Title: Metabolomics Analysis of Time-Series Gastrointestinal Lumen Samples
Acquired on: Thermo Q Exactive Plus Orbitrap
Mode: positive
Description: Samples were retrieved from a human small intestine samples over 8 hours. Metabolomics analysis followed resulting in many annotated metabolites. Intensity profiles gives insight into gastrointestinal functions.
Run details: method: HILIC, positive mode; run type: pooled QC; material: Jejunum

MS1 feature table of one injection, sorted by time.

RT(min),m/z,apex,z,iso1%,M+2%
1.11,211.097,2.9e5,-,-,-
1.11,131.107,2.8e5,-,-,-
1.11,252.218,2.7e5,-,-,-
1.11,629.225,2.4e5,-,-,-
1.12,163.133,2.5e6,1,8,-
1.12,263.082,5.6e5,1,17,-
1.12,243.207,4.2e5,-,-,-
1.12,180.160,4.1e5,-,-,-
1.12,225.197,4.1e5,-,-,-
1.12,149.060,4.0e5,-,-,-
1.12,242.212,3.8e5,-,-,-
1.12,546.401,3.1e5,-,-,-
1.12,289.249,2.5e5,-,-,-
1.13,74.097,2.3e6,-,-,-
1.13,212.020,8.8e5,-,-,-
1.13,211.170,6.0e5,-,-,-
1.13,250.179,5.9e5,-,-,-
1.13,193.159,5.4e5,1,11,-
1.13,175.149,3.4e5,-,-,-
1.13,410.239,3.1e5,-,-,-
1.13,460.270,2.4e5,-,-,-
1.13,370.332,2.3e5,-,-,-
1.13,491.375,2.3e5,-,-,-
1.14,224.186,7.9e5,-,-,-
1.14,113.060,4.2e5,-,-,-
1.14,236.150,3.0e5,-,-,-
1.15,102.092,4.5e5,-,-,-
1.15,356.244,2.6e5,-,-,-
1.15,259.239,1.2e6,1,16,-
1.15,171.150,1.0e6,1,7,-
1.15,432.239,8.7e5,1,32,-
1.15,404.208,6.5e5,-,-,-
1.15,149.118,4.8e5,-,-,-
1.15,387.181,3.7e5,-,-,-
1.15,454.265,3.3e5,-,-,-
1.15,191.128,2.7e5,-,-,-
1.15,280.176,2.4e5,-,-,-
1.16,74.097,2.1e6,-,-,-
1.16,60.045,8.5e5,-,-,-
1.16,183.102,4.0e5,-,-,-
1.16,246.171,2.9e5,-,-,-
1.17,200.165,2.4e6,1,11,-
1.17,245.223,6.6e5,-,-,-
1.17,330.265,6.0e5,1,20,-
1.17,358.296,4.5e5,1,25,-
1.17,392.219,3.8e5,-,-,-
1.17,295.227,3.0e5,-,-,-
1.18,372.348,1.5e6,1,25,-
1.18,417.406,5.2e5,1,30,-
1.18,498.292,3.5e5,-,-,-
1.18,201.160,3.4e5,-,-,-
1.18,336.239,2.4e5,-,-,-
1.18,326.255,2.2e5,-,-,-
1.19,283.097,6.3e5,-,-,-
1.19,210.007,5.4e5,-,-,-
1.19,309.228,3.8e5,-,-,-
1.19,113.024,2.5e5,-,-,-
1.19,130.050,2.4e5,-,-,-
1.19,260.021,2.2e5,-,-,-
1.20,251.186,2.5e6,1,13,-
1.20,336.076,1.5e6,1,15,-
1.20,123.100,7.4e5,-,-,-
1.20,303.135,2.7e5,-,-,-
1.20,231.207,2.6e5,-,-,-
1.20,242.176,6.3e5,-,-,-
1.21,347.161,1.4e6,1,19,-
1.21,471.380,1.3e6,1,25,-
1.21,111.092,1.3e6,-,-,-
1.21,152.128,5.7e5,-,-,-
1.21,146.981,5.3e5,-,-,-
1.21,89.060,3.8e5,-,-,-
1.21,367.013,3.1e5,-,-,-
1.21,516.438,3.0e5,-,-,-
1.21,363.263,3.0e5,-,-,-
1.21,196.119,2.8e5,-,-,-
1.21,73.065,2.6e5,-,-,-
1.21,287.234,2.4e5,-,-,-
1.22,232.191,5.9e5,-,-,-
1.22,229.144,3.7e5,1,20,-
1.23,217.191,1.3e6,1,17,-
1.23,109.101,1.2e6,1,8,-
1.23,240.145,7.1e5,-,-,-
1.23,155.107,6.6e5,-,-,-
1.23,231.094,4.4e5,1,18,-
1.23,186.149,8.0e5,1,9,-
1.23,223.118,4.5e5,-,-,-
1.23,287.140,3.9e5,-,-,-
1.24,94.065,1.3e6,1,8,-
1.24,88.112,7.9e5,-,-,-
1.24,60.045,7.9e5,-,-,-
1.25,74.097,2.3e6,-,-,-
1.25,284.171,4.2e5,-,-,-
1.25,223.155,2.4e5,-,-,-
1.26,214.034,5.8e5,-,-,-
1.26,230.212,2.3e5,-,-,-
1.26,114.092,2.5e6,1,8,-
1.26,88.112,8.6e5,-,-,-
1.26,437.375,2.7e5,1,46,-
1.26,108.081,2.4e5,-,-,-
1.27,158.118,9.0e5,1,9,-
1.27,368.117,5.5e5,-,-,-
1.27,103.006,5.1e5,-,-,-
1.27,95.086,4.7e5,-,-,-
1.27,418.317,3.1e5,-,-,-
1.27,373.260,2.8e5,-,-,-
1.27,237.171,2.7e5,-,-,-
1.27,505.390,2.3e5,2,43,-
1.28,193.144,2.4e6,1,9,5
1.28,238.202,1.0e6,1,11,-
1.28,210.171,6.7e5,-,-,-
1.28,214.147,5.7e5,-,-,-
1.28,117.091,3.2e5,-,-,-
1.28,415.318,2.5e5,-,-,-
1.28,88.112,8.4e5,-,-,-
1.28,196.086,2.2e5,-,-,-
1.29,261.254,7.0e5,1,15,-
1.29,252.054,2.9e5,-,-,-
1.29,527.404,2.5e5,-,-,-
1.30,684.345,2.3e5,-,-,-
1.30,124.040,2.3e5,-,-,-
1.30,451.103,4.8e5,1,18,-
1.30,383.008,3.8e5,-,-,-
1.31,434.076,1.1e6,1,19,-
1.31,390.286,3.2e5,-,-,-
1.31,345.228,2.8e5,-,-,-
1.31,362.254,2.5e5,-,-,-
1.31,462.107,2.3e5,-,-,-
1.32,209.139,5.1e5,-,-,-
1.32,417.050,3.7e5,-,-,-
1.32,226.166,2.4e5,-,-,-
1.33,77.039,1.5e6,1,8,-
1.33,102.128,1.3e6,-,-,-
1.33,214.102,1.0e6,-,-,-
1.33,230.176,2.3e5,-,-,-
1.34,254.212,1.2e6,1,14,-
1.34,317.281,8.6e5,1,17,-
1.34,202.181,3.7e5,-,-,-
1.34,597.272,5.3e5,1,42,-
1.34,226.054,5.3e5,-,-,-
1.35,146.064,1.3e6,-,-,-
1.35,354.119,6.9e5,-,-,-
1.35,337.093,3.9e5,-,-,-
1.35,163.039,2.9e5,-,-,-
1.36,144.066,7.7e5,-,-,-
1.36,209.093,3.7e5,-,-,-
1.37,468.245,1.1e6,1,22,-
1.37,258.207,1.1e6,1,16,-
1.37,101.079,6.0e5,-,-,-
1.37,240.196,4.9e5,-,-,-
1.37,293.045,4.7e5,-,-,-
1.37,362.255,4.4e5,1,19,-
1.37,317.197,4.3e5,-,-,-
1.37,334.223,4.2e5,-,-,-
1.37,496.276,3.9e5,-,-,-
1.37,303.265,2.9e5,-,-,-
1.37,144.102,2.8e5,-,-,-
1.37,276.018,2.4e5,-,-,-
1.37,273.218,2.3e5,-,-,-
1.37,248.023,2.2e6,1,9,-
1.37,110.060,2.2e6,1,8,-
1.37,265.050,9.0e5,-,-,-
1.37,168.066,4.3e5,-,-,-
1.37,293.081,3.0e5,-,-,-
1.38,144.983,1.1e6,-,-,-
1.38,88.112,8.5e5,-,-,-
1.38,214.033,5.7e5,-,-,-
1.38,259.072,3.2e5,-,-,-
1.39,451.103,2.5e5,-,-,-
1.39,74.097,2.2e6,-,-,-
1.39,123.100,7.5e5,-,-,-
1.39,188.165,2.5e5,-,-,-
1.39,134.060,2.4e5,-,-,-
1.41,77.039,1.5e6,1,8,-
1.41,162.055,1.1e6,-,-,-
1.41,60.045,8.2e5,-,-,-
1.41,242.013,4.8e5,-,-,-
1.41,417.049,2.3e5,-,-,-
1.41,266.173,1.8e6,1,12,-
1.41,180.175,9.1e5,1,13,-
1.41,208.170,7.2e5,-,-,-
1.41,61.047,7.2e5,-,-,-
1.41,245.176,4.2e5,-,-,-
1.41,61.047,4.2e5,-,-,-
1.41,487.375,4.1e5,-,-,-
1.41,181.159,4.0e5,-,-,-
1.41,163.148,3.1e5,-,-,-
1.41,337.093,3.0e5,-,-,-
1.42,134.064,3.5e5,-,-,-
1.43,322.167,6.3e5,-,-,-
1.43,422.076,4.3e5,1,19,-
1.43,198.059,2.6e5,-,-,-
1.44,109.029,5.3e5,-,-,-
1.44,246.134,4.4e5,-,-,-
1.44,201.076,4.3e5,-,-,-
1.44,218.103,4.1e5,-,-,-
1.44,370.097,3.1e5,1,14,-
1.45,214.149,5.7e5,-,-,-
1.45,116.017,4.2e5,-,-,-
1.46,438.359,5.1e5,1,25,-
1.46,252.158,3.7e5,-,-,-
